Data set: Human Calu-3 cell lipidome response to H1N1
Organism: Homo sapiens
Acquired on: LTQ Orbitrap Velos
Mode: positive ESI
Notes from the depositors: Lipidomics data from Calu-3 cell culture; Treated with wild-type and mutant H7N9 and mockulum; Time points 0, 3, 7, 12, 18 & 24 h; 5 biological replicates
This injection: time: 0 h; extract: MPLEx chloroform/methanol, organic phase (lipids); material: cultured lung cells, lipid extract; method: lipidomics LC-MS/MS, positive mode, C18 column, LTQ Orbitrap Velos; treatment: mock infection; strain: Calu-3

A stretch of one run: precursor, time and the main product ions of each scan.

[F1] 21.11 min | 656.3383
LARGE (> 30 %): 639.251
SMALL (≤ 10 %): 624.268

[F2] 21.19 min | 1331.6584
LARGE (> 30 %): 659.404, 666.828, 695.388, 1085.451, 1244.550, 1271.460, 1287.068, 1296.065, 1313.525
MEDIUM (10–30 %): 810.393, 1012.767, 1089.031, 1125.392, 1190.948, 1276.385
SMALL (≤ 10 %): 500.042

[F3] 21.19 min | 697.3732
LARGE (> 30 %): 581.242, 637.305
MEDIUM (10–30 %): 659.286
SMALL (≤ 10 %): 525.182

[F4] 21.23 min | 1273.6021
LARGE (> 30 %): 581.296, 637.341
MEDIUM (10–30 %): 525.209

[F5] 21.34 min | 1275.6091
LARGE (> 30 %): 581.225, 582.268, 637.381, 638.415, 639.405
MEDIUM (10–30 %): 525.255, 526.172, 583.268
SMALL (≤ 10 %): 527.281

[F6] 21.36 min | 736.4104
LARGE (> 30 %): 100.112
MEDIUM (10–30 %): 184.073

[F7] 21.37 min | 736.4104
LARGE (> 30 %): 681.174, 719.279
MEDIUM (10–30 %): 663.276
SMALL (≤ 10 %): 367.241, 607.240, 662.365, 691.358, 701.293, 706.123, 718.370, 720.099

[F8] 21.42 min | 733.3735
LARGE (> 30 %): 183.963, 465.025, 520.057, 605.800, 653.441, 659.426, 683.291, 693.244, 697.602, 704.126
MEDIUM (10–30 %): 241.124, 419.233, 509.179, 528.276, 555.288, 560.249, 600.534, 656.420, 658.006, 698.318, 714.056, 717.925, 719.654
SMALL (≤ 10 %): 191.052, 671.988, 675.210, 715.933

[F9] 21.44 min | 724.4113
LARGE (> 30 %): 724.414
MEDIUM (10–30 %): 637.550, 707.588, 719.491
SMALL (≤ 10 %): 202.917, 235.131, 271.294, 299.279, 327.335, 329.204, 345.170, 347.215, 348.335, 371.092, 386.204, 392.844, 401.380, 403.250, 413.939, 430.163, 439.335, 497.553, 505.881, 527.048, 578.443, 579.578, 600.605, 624.404, 626.521, 659.618, 661.704, 681.603, 697.286, 710.723, 715.454, 717.396

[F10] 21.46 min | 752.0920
LARGE (> 30 %): 693.384, 697.289
MEDIUM (10–30 %): 304.157, 565.105, 610.362, 637.160, 677.412, 694.182, 698.359
SMALL (≤ 10 %): 222.129, 327.016, 441.102, 444.540, 455.364, 509.264, 535.211, 587.234, 595.202, 619.702, 635.183, 638.296, 641.476, 650.591, 652.546, 653.607, 668.037, 695.837, 711.128, 733.550, 734.482, 735.214, 738.563, 744.364

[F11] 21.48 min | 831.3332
LARGE (> 30 %): 477.416, 545.592, 551.203, 594.111, 659.509, 698.893, 701.432, 746.273, 750.066, 771.491, 775.313, 794.413, 797.911, 803.622, 805.273, 808.783, 813.492, 822.540
MEDIUM (10–30 %): 464.444, 543.243, 725.718, 773.213, 801.588

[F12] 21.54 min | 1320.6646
LARGE (> 30 %): 467.014, 983.195, 1088.657, 1171.317, 1233.785, 1263.179, 1273.097, 1275.242, 1278.759, 1303.252
MEDIUM (10–30 %): 275.077, 823.172, 900.323, 1036.298, 1115.219

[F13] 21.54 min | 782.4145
LARGE (> 30 %): 184.073
MEDIUM (10–30 %): 146.982
SMALL (≤ 10 %): 104.102, 168.903, 176.828, 206.127, 242.861, 440.861, 508.883, 509.132, 521.499, 677.097

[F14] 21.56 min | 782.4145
LARGE (> 30 %): 723.595
MEDIUM (10–30 %): 599.631, 699.146, 738.342, 755.098, 771.256
SMALL (≤ 10 %): 184.043, 498.679, 519.134, 619.372, 660.417, 661.289, 700.375, 710.462, 711.328, 719.431, 726.431, 750.043, 753.516

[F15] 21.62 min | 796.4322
LARGE (> 30 %): 501.349, 513.468, 652.545, 659.428, 677.451, 695.227, 698.242, 712.361, 716.391, 737.928, 766.965, 778.217, 779.108
MEDIUM (10–30 %): 558.626, 589.012, 626.402, 656.323, 660.191, 662.296, 736.533, 741.157, 741.955, 752.138, 760.267, 785.268
SMALL (≤ 10 %): 793.111

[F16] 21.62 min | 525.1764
LARGE (> 30 %): 469.118, 525.180
MEDIUM (10–30 %): 239.047, 337.024, 413.056, 470.122
SMALL (≤ 10 %): 141.070, 227.047, 283.110, 295.110, 393.087

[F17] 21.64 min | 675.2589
LARGE (> 30 %): 563.210, 675.260
MEDIUM (10–30 %): 184.073, 507.147, 619.273

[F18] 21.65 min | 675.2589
LARGE (> 30 %): 619.361
MEDIUM (10–30 %): 563.142, 657.368
SMALL (≤ 10 %): 183.185, 226.887, 335.346, 467.951, 601.002, 613.124, 617.219, 620.000, 643.481, 647.965, 662.300

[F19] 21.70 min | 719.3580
LARGE (> 30 %): 184.029, 701.231
MEDIUM (10–30 %): 659.261, 673.184, 700.420
SMALL (≤ 10 %): 478.356, 530.663, 532.835, 546.415, 657.183, 660.526, 675.830, 691.122, 702.014, 710.165

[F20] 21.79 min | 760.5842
LARGE (> 30 %): 183.978
MEDIUM (10–30 %): 742.546, 743.578
SMALL (≤ 10 %): 505.137, 575.530, 606.630, 675.356, 701.248, 702.298

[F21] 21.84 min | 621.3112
LARGE (> 30 %): 353.259, 565.370
SMALL (≤ 10 %): 481.338, 497.316, 537.058, 603.355, 604.843

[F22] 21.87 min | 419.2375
LARGE (> 30 %): 221.084, 297.135
MEDIUM (10–30 %): 117.033, 193.043
SMALL (≤ 10 %): 219.096, 401.154

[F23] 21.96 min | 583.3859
LARGE (> 30 %): 219.174, 527.186
SMALL (≤ 10 %): 338.027, 339.028, 394.089, 395.091, 471.122, 526.183

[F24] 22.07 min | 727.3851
LARGE (> 30 %): 667.500, 668.685, 669.428
MEDIUM (10–30 %): 628.639, 700.277, 709.205
SMALL (≤ 10 %): 570.352, 585.416, 639.690, 640.728, 649.876, 696.372, 710.064, 718.571

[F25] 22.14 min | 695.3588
LARGE (> 30 %): 635.261, 677.507, 678.557, 686.611
MEDIUM (10–30 %): 184.154, 533.778, 568.113, 571.474, 597.580, 610.347, 637.245, 651.030, 652.013, 659.202
SMALL (≤ 10 %): 283.134, 295.341, 309.138, 374.363, 397.267, 504.376, 526.712, 538.363, 547.970, 549.629, 563.219, 576.772, 593.339, 594.214, 601.311, 606.836, 612.006, 636.289, 643.399, 657.765, 666.552, 668.263

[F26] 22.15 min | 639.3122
LARGE (> 30 %): 527.186, 583.248
MEDIUM (10–30 %): 526.183, 582.246, 639.312
SMALL (≤ 10 %): 393.086, 394.089, 395.091

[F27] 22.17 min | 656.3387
LARGE (> 30 %): 164.918, 267.192, 363.021, 412.801, 424.505, 518.461, 528.027, 551.054, 649.912

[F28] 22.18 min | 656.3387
LARGE (> 30 %): 597.443, 600.308, 638.339
MEDIUM (10–30 %): 371.365, 545.022, 571.271, 575.628, 582.774, 614.898, 620.642, 629.166, 639.516
SMALL (≤ 10 %): 145.188, 228.275, 272.882, 276.146, 298.206, 299.154, 343.264, 352.282, 359.250, 414.196, 426.331, 447.497, 455.246, 457.376, 490.549, 514.317, 559.391, 574.803, 583.989, 592.891, 594.389, 596.239, 612.156, 634.449

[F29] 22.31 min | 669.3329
LARGE (> 30 %): 181.026, 313.120, 369.182, 557.206
MEDIUM (10–30 %): 189.031, 227.047, 245.093, 283.109, 329.172, 613.268
SMALL (≤ 10 %): 147.116, 175.015, 239.046, 241.062, 257.057, 297.124, 299.177, 301.176, 327.176, 501.139

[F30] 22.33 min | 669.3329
LARGE (> 30 %): 613.258
SMALL (≤ 10 %): 369.226, 557.255

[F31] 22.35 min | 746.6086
LARGE (> 30 %): 184.009
MEDIUM (10–30 %): 729.424
SMALL (≤ 10 %): 547.479, 605.589, 661.236, 683.292, 688.315, 703.529, 728.297

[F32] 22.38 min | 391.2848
LARGE (> 30 %): 149.002, 251.024, 279.104
MEDIUM (10–30 %): 113.105, 166.988, 261.036
SMALL (≤ 10 %): 195.061, 373.275

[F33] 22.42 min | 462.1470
LARGE (> 30 %): 223.978, 224.978
MEDIUM (10–30 %): 222.976, 341.017, 359.027
SMALL (≤ 10 %): 91.019, 116.905, 149.045, 166.102, 178.132, 429.777, 431.996, 460.192

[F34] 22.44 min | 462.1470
LARGE (> 30 %): 443.380, 444.315, 445.119
MEDIUM (10–30 %): 402.083, 459.219
SMALL (≤ 10 %): 114.140, 197.052, 286.106, 357.169, 357.981, 373.426, 376.996, 386.105, 398.432, 403.236, 404.731, 415.172, 417.357, 419.303, 431.297, 433.957, 453.414, 460.325

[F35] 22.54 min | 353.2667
LARGE (> 30 %): 353.264
MEDIUM (10–30 %): 151.151, 193.145, 317.290, 335.235
SMALL (≤ 10 %): 109.066, 123.130, 137.069, 149.093, 167.158, 177.185, 181.207, 191.114, 197.216, 207.178, 209.152, 211.155, 213.098, 221.215, 230.157, 233.206, 243.281, 265.143, 268.183, 279.151, 281.290, 283.213, 287.301, 291.285, 293.223, 295.205, 308.371, 309.292, 310.230, 311.110, 336.337

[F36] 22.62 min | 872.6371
LARGE (> 30 %): 687.759
MEDIUM (10–30 %): 785.513
SMALL (≤ 10 %): 562.221, 730.125, 774.586, 837.322, 854.655, 855.659, 863.409

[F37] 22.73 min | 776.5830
LARGE (> 30 %): 184.019, 591.623, 776.588
MEDIUM (10–30 %): 652.752, 656.760, 716.724, 718.722, 758.435
SMALL (≤ 10 %): 185.002, 289.088, 441.366, 466.161, 468.341, 479.426, 491.248, 492.322, 515.087, 520.258, 536.088, 537.594, 545.327, 618.377, 635.431, 647.433, 691.687, 714.375, 717.690, 719.549, 732.440, 733.659, 744.588, 756.040, 756.946, 759.285, 760.790, 774.791

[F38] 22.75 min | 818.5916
LARGE (> 30 %): 633.753, 759.560, 801.401
MEDIUM (10–30 %): 731.551, 800.462
SMALL (≤ 10 %): 184.005, 494.285, 545.529, 547.952, 579.350, 591.245, 597.617, 598.385, 635.424, 659.606, 720.575, 721.487, 733.466, 744.234, 756.692, 771.856, 776.540, 787.693, 791.272, 805.114

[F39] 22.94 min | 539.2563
LARGE (> 30 %): 158.985, 483.167
MEDIUM (10–30 %): 174.950, 231.013, 253.037

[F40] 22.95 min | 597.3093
LARGE (> 30 %): 255.176, 537.238, 562.140, 578.832
MEDIUM (10–30 %): 227.049, 281.179, 300.103, 304.278, 310.257, 337.229, 365.145, 378.962, 405.431, 409.337, 425.391, 451.461, 457.069, 469.356, 471.317, 475.289, 485.402, 493.547, 507.400, 511.191, 518.802, 525.437, 541.305, 553.022, 554.373, 555.381, 556.089, 565.173, 569.036, 579.490
SMALL (≤ 10 %): 387.281, 454.888
